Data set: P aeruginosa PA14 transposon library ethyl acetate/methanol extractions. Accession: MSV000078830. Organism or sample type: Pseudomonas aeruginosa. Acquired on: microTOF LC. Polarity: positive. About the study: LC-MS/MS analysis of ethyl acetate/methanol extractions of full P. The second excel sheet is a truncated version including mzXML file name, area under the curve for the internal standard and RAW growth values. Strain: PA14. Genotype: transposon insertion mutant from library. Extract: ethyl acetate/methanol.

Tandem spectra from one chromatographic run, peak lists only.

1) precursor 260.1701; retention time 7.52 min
msms = [(175.0634, 100), (147.0685, 23), (188.0723, 21), (258.1534, 14), (176.0729, 14), (146.0616, 11), (159.0666, 9), (186.0620, 8), (148.0713, 7), (203.0855, 7), (200.0757, 6), (162.0661, 6), (133.0465, 5), (187.0832, 4), (157.0531, 4)]

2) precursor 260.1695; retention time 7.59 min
msms = [(175.0618, 100), (258.1453, 25), (189.0744, 20), (147.0659, 18), (174.0545, 17), (188.0678, 16), (158.0513, 9), (176.0686, 9), (186.0816, 8), (190.0836, 6), (247.7296, 6), (102.8583, 6), (146.0588, 5), (177.0626, 5), (200.0714, 5), (159.0677, 5), (161.0476, 5), (154.0715, 4), (133.0608, 4), (172.0689, 4), (214.1126, 4)]

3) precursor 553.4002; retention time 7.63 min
msms = [(313.1794, 100), (314.1808, 14), (263.1977, 6), (550.6243, 4)]

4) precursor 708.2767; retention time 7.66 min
msms = [(667.2360, 100), (669.2290, 35), (668.2403, 31), (651.2034, 13), (670.2308, 8), (333.0528, 7), (317.0380, 7), (383.0818, 7), (685.2366, 6), (433.1138, 5), (417.1118, 5), (668.7429, 5), (671.2150, 5), (299.0245, 5), (653.1992, 4)]

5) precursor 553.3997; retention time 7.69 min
msms = [(313.1812, 100), (314.1804, 19), (550.6224, 12), (551.6362, 11), (263.2074, 5)]

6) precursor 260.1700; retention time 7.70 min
msms = [(175.0614, 100), (176.0641, 35), (186.0572, 22), (188.0715, 22), (146.0631, 20), (147.0697, 18), (189.0749, 16), (174.0566, 11), (258.1468, 7), (130.0638, 7), (162.0526, 7), (187.0557, 6), (132.0411, 5), (158.0589, 5), (200.1260, 5), (92.0592, 4), (105.0289, 4), (143.0727, 4), (204.1040, 4)]

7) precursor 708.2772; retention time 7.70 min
msms = [(667.2375, 100), (669.2337, 44), (668.2374, 34), (651.2042, 17), (670.2339, 15), (433.1253, 12), (653.2062, 9), (652.2083, 9), (384.0849, 7), (685.2391, 7), (668.7416, 6), (333.0589, 6), (299.0244, 6), (335.0636, 5), (383.0780, 5), (301.0193, 5), (317.0369, 5), (279.1139, 5), (461.0754, 4), (415.1111, 4)]

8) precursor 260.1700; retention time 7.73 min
msms = [(175.0624, 100), (188.0700, 27), (147.0675, 18), (146.0577, 13), (159.0665, 9), (176.0671, 8), (186.0540, 8), (258.1476, 8), (158.0612, 7), (189.0773, 7), (200.0699, 6), (174.0471, 5), (221.1466, 5), (118.0694, 5), (130.0617, 5), (162.0527, 4)]

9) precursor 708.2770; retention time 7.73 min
msms = [(667.2369, 100), (669.2337, 31), (668.2404, 23), (651.2043, 11), (670.2299, 9), (299.0253, 7), (317.0395, 6), (383.0783, 5), (653.2081, 5), (652.2025, 4), (671.2155, 4), (435.1118, 4)]

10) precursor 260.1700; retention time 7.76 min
msms = [(175.0629, 100), (146.0612, 35), (147.0677, 26), (176.0675, 21), (188.0709, 17), (159.0630, 12), (258.1471, 9), (174.0521, 8), (186.0623, 8), (130.0640, 8), (162.0532, 7), (131.0471, 5), (177.0719, 5), (161.0483, 5), (158.0600, 5), (117.0743, 5), (147.1267, 5), (201.0833, 4)]

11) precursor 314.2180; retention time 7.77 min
msms = [(175.0601, 100), (186.0549, 75), (188.0704, 74), (189.0806, 60), (174.0562, 57), (312.1938, 52), (202.0878, 46), (255.1389, 39), (162.0610, 34), (268.2016, 32), (285.2065, 29), (200.0723, 28), (226.0744, 27), (147.0649, 26), (176.0725, 26), (230.1176, 26), (103.0463, 25), (145.0851, 25), (173.0828, 25), (201.0743, 23), (159.0646, 20), (240.1154, 20), (146.0584, 19)]

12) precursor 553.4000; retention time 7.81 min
msms = [(550.6284, 100), (551.6364, 53), (313.1829, 45), (314.1837, 17), (97.1046, 9), (254.0712, 9), (551.3708, 9), (260.1626, 9), (234.0406, 8), (288.1919, 8), (300.1779, 8), (350.9982, 7), (286.1882, 7), (312.1670, 7), (331.1763, 7), (472.1977, 7), (315.2038, 6), (385.1688, 6), (439.1933, 6), (549.9293, 6), (298.3611, 5), (553.4075, 5)]

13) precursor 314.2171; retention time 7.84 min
msms = [(314.2130, 100), (175.0628, 26), (146.0574, 13), (188.0659, 9), (159.0675, 9), (160.0675, 8), (202.0973, 8), (147.0729, 7), (198.0885, 7), (174.0559, 7), (190.0936, 7), (186.0611, 7), (200.1087, 5), (176.0703, 5), (201.0656, 5), (212.0762, 4), (272.1940, 4), (311.1545, 4), (312.3763, 4)]

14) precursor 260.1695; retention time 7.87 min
msms = [(175.0642, 100), (188.0693, 25), (147.0691, 24), (186.0594, 18), (176.0664, 13), (146.0586, 12), (187.0564, 11), (159.0685, 9), (258.1569, 7), (172.0765, 6), (158.0616, 5), (108.9650, 5), (154.0566, 5), (162.0560, 5), (184.0740, 5), (148.0768, 4), (200.1087, 4), (189.0796, 4)]

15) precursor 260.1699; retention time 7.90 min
msms = [(175.0625, 100), (188.0690, 35), (147.0684, 17), (146.0592, 14), (186.0582, 14), (176.0680, 12), (159.0685, 8), (189.0788, 7), (258.1504, 7), (162.0563, 6), (117.0675, 5), (136.0781, 5), (214.1136, 4), (174.0522, 4), (245.1093, 4), (157.0773, 4)]

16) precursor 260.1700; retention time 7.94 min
msms = [(175.0635, 100), (188.0695, 26), (147.0669, 18), (146.0574, 13), (202.0878, 12), (186.0592, 12), (176.0655, 10), (189.0732, 8), (187.0588, 8), (172.0728, 8), (130.0639, 6), (144.0810, 5), (161.0482, 5), (190.0917, 5), (159.0691, 4), (173.0827, 4)]

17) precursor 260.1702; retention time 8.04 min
msms = [(175.0616, 100), (147.0662, 24), (189.0726, 20), (176.0683, 20), (146.0573, 18), (186.0601, 16), (188.0716, 15), (159.0683, 9), (130.0635, 7), (148.0631, 6), (161.0477, 6), (200.0695, 6), (106.0698, 5), (133.0535, 5), (172.0723, 5), (187.0614, 5)]

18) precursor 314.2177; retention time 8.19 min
msms = [(314.2144, 100), (175.0590, 20), (174.0520, 16), (188.0742, 15), (312.1952, 14), (147.0653, 13), (312.3636, 11), (132.0784, 10), (176.0689, 9), (190.0762, 9), (146.0622, 8), (144.0433, 8), (226.0847, 8), (282.2013, 8), (199.0978, 7), (142.0688, 7), (289.0416, 7), (218.1058, 6), (258.1623, 6), (216.1018, 5)]

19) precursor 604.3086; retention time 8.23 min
msms = [(563.2741, 100), (564.2810, 73), (565.2794, 39), (566.2769, 26), (281.1670, 22), (329.0692, 21), (581.2914, 16), (477.1577, 12), (331.0842, 11), (315.0800, 9), (307.0087, 9), (473.2796, 8), (167.0279, 8), (349.0978, 8), (496.1949, 8), (273.1205, 7), (130.1662, 7), (209.0665, 7), (317.1090, 6), (272.0681, 6), (321.0594, 6), (491.1814, 6), (602.5722, 6), (264.1261, 5), (465.1611, 5), (479.1624, 5), (584.2869, 5), (377.1804, 5), (381.3014, 5), (400.1743, 5), (490.1648, 5), (509.2044, 4), (565.6503, 4)]

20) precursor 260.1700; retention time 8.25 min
msms = [(175.0616, 100), (146.0605, 15), (189.0733, 15), (147.0718, 13), (186.0534, 13), (176.0646, 12), (188.0711, 11), (162.0541, 10), (159.0690, 10), (160.0715, 7), (177.0715, 7), (200.0669, 7), (258.1520, 5)]

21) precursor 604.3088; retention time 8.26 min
msms = [(563.2705, 100), (565.2698, 57), (564.2801, 28), (281.1688, 20), (477.1658, 19), (401.2288, 9), (581.2755, 8), (493.2035, 8), (329.0844, 7), (383.3079, 7), (601.4594, 6), (256.0466, 6), (444.2715, 6), (478.1594, 6), (602.5081, 6), (494.1949, 5), (566.2840, 5), (129.9844, 5), (167.0242, 5), (244.9801, 5), (347.0847, 5), (215.0198, 4), (225.0030, 4), (241.0652, 4), (330.0759, 4), (116.0562, 4), (351.0108, 4), (379.0519, 4), (395.1155, 4), (410.0785, 4), (455.1661, 4)]

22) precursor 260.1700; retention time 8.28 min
msms = [(175.0635, 100), (188.0701, 68), (186.0566, 34), (258.1516, 24), (147.0704, 20), (146.0609, 20), (158.0618, 14), (189.0775, 9), (160.0448, 8), (176.0737, 8), (177.0724, 8), (130.0650, 6), (129.0632, 6), (144.0815, 6), (185.0829, 6), (161.0449, 6), (163.0610, 5), (170.0527, 5), (159.0650, 5), (172.0785, 5), (187.0653, 4), (200.0918, 4)]

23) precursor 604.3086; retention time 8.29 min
msms = [(563.2728, 100), (565.2716, 53), (564.2756, 41), (566.2733, 23), (281.1665, 20), (477.1497, 18), (581.2831, 14), (226.9481, 10), (330.2728, 9), (408.8532, 8), (181.0383, 8), (134.0930, 8), (478.1627, 7), (329.0665, 7), (416.2326, 7), (485.3363, 7), (348.1744, 6), (583.2704, 6), (158.9766, 6), (567.3099, 6), (167.0242, 5), (286.9755, 5), (532.1934, 5), (601.4716, 5), (155.0314, 5), (279.0513, 5), (439.1273, 5), (153.0101, 5), (363.0908, 5), (430.1841, 5), (563.9886, 5), (248.1429, 4), (332.0940, 4), (374.8196, 4)]

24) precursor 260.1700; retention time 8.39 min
msms = [(175.0643, 100), (147.0663, 23), (188.0672, 22), (176.0730, 18), (186.0622, 18), (146.0621, 15), (258.1570, 8), (159.0682, 8), (145.0932, 6), (148.0718, 5), (189.0764, 5), (198.0853, 5), (130.0716, 4), (200.0714, 4), (133.0544, 4), (187.0599, 4)]

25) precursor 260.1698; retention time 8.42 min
msms = [(260.1667, 100), (175.0634, 34), (186.0565, 11), (188.0697, 9), (147.0659, 8), (162.0543, 7), (176.0667, 7), (146.0598, 5), (258.1463, 4), (158.0582, 4), (190.0717, 3), (159.0689, 3), (189.0797, 2), (200.1045, 2), (133.0464, 2), (161.0480, 2), (174.0528, 2), (185.0995, 2), (202.0875, 2), (170.0603, 2), (187.0594, 2), (117.0741, 2), (130.0783, 2), (192.2256, 2), (198.0934, 1)]

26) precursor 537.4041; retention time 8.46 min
msms = [(158.9600, 100), (370.1927, 97), (355.2618, 93), (310.1877, 90), (164.1529, 86), (366.8401, 86), (387.2602, 83), (416.9207, 83), (260.1623, 79), (298.9199, 79), (284.1740, 72), (315.2034, 72), (369.2142, 66)]

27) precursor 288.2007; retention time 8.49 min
msms = [(288.1973, 100), (186.0594, 49), (175.0639, 46), (286.1761, 41), (147.0726, 26), (187.0592, 23), (174.0556, 16), (176.0739, 15), (188.0743, 9), (191.0804, 9), (200.0829, 9), (146.0630, 8), (159.0695, 8), (172.0711, 8), (185.0839, 7), (246.1101, 7), (105.0561, 6), (202.0805, 6), (219.1720, 6), (177.0787, 5)]

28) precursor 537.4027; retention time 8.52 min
msms = [(513.2800, 100), (348.3184, 83), (129.9849, 69), (196.0013, 69), (514.9276, 64), (535.3959, 64), (371.2017, 61), (137.1143, 53), (369.2110, 53)]

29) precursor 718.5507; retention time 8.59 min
msms = [(577.5209, 100), (578.5139, 28), (575.5074, 22), (282.2889, 16), (247.2396, 15), (579.5267, 13), (308.2954, 12), (576.5023, 12), (239.2351, 12), (280.2594, 11), (109.1014, 10), (124.0157, 8), (97.1046, 8), (313.2839, 8), (552.2587, 8), (85.0995, 7), (216.9867, 7), (99.1185, 7), (339.2756, 7), (219.2101, 7), (221.2229, 7), (107.0836, 6), (309.3020, 6), (138.9783, 6), (265.2579, 6), (83.0919, 6), (137.1510, 6), (209.1991, 6), (419.2414, 5)]

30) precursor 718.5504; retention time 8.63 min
msms = [(577.5137, 100), (578.5153, 54), (575.4922, 29), (576.5032, 22), (579.5357, 22), (239.2312, 21), (265.2498, 21), (313.2649, 17), (282.2804, 17), (155.0150, 15), (339.2888, 12), (198.1295, 10), (537.0109, 10), (83.0860, 10), (126.1396, 10), (122.9672, 9), (151.1430, 8), (461.9071, 8), (503.4751, 8), (280.2608, 8), (575.6926, 8), (123.1128, 7), (163.1523, 7), (216.9112, 7), (124.1290, 7), (248.2525, 7), (283.2828, 7), (137.1358, 6), (219.2125, 6), (282.1711, 6), (340.3089, 6), (252.2049, 5), (590.4176, 5)]

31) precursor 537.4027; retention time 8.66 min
msms = [(254.9857, 100), (345.9046, 76), (490.2893, 62)]

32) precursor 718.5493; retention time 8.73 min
msms = [(577.5234, 100), (578.5282, 53), (576.4930, 38), (575.4995, 33), (282.2837, 22), (237.2206, 20), (579.5402, 18), (149.1283, 17), (308.2939, 17), (239.2438, 15), (283.2833, 14), (107.0902, 13), (340.2860, 13), (113.1426, 13), (121.1049, 13), (177.1824, 13), (93.0687, 12), (339.3032, 12), (309.3020, 12), (311.2634, 11), (109.0981, 11), (702.0703, 11), (209.1807, 9), (580.5262, 9), (280.2661, 9), (205.0802, 9), (152.1401, 8), (436.2862, 8), (495.9385, 8), (265.2815, 5)]
